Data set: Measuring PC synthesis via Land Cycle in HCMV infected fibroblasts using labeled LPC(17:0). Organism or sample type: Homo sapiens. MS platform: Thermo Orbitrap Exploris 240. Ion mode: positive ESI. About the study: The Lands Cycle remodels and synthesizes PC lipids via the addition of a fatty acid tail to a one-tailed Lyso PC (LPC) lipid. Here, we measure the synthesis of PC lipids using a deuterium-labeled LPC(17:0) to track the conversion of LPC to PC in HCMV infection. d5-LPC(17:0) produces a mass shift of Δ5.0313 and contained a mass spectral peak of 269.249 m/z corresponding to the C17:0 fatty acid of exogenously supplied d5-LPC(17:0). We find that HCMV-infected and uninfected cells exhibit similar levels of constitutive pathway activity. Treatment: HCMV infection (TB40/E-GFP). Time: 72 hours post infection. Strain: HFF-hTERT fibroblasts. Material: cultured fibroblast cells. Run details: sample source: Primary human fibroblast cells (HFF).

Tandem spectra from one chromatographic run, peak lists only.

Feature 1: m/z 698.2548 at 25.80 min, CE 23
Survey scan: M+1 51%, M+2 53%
above 50% of base peak: 80.948; 88.978; 96.862; 114.936; 230.980; 409.186; 505.075; 545.654; 567.401; 624.073

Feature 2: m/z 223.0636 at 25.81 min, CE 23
above 50% of base peak: 202.077; 223.064
15-50%: 203.082
4-15%: 86.862

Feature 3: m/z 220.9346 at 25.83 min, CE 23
above 50% of base peak: 90.977; 202.078
15-50%: 75.988; 158.201; 159.843

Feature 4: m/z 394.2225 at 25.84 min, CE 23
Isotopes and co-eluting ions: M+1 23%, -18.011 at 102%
above 50% of base peak: 202.077
15-50%: 111.021; 125.886; 131.166; 160.108
4-15%: 203.082; 277.256

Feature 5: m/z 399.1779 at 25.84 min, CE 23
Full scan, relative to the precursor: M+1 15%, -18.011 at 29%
above 50% of base peak: 399.178
4-15%: 202.078; 228.967
below 4%: 81.062; 95.928; 138.134; 199.176; 277.192

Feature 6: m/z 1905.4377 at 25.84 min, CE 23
above 50% of base peak: 202.078
15-50%: 203.082; 276.363; 379.607; 419.392; 795.753; 1527.470
4-15%: 227.365; 236.237; 302.818; 541.985; 714.051

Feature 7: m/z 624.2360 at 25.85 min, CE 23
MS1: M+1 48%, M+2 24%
above 50% of base peak: 84.229; 86.519; 103.583; 128.365; 139.452; 144.611; 145.717; 147.310; 181.063; 195.269; 216.440; 351.067; 404.576

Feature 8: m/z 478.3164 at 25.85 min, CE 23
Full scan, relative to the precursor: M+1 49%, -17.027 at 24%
above 50% of base peak: 100.070; 151.869; 153.032; 160.167; 161.160; 228.961

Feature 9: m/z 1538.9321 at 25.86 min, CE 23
above 50% of base peak: 155.459; 166.106; 187.634; 247.952; 407.960; 663.747; 1285.484; 1428.483

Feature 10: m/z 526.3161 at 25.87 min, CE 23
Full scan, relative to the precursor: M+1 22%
above 50% of base peak: 65.006; 96.997; 118.101; 269.034; 376.200; 390.018

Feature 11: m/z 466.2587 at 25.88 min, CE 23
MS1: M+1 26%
above 50% of base peak: 88.978; 105.878; 173.860; 228.964; 332.132; 384.823; 403.129

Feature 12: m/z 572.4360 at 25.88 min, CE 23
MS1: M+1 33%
above 50% of base peak: 407.763; 455.985; 537.512; 553.866
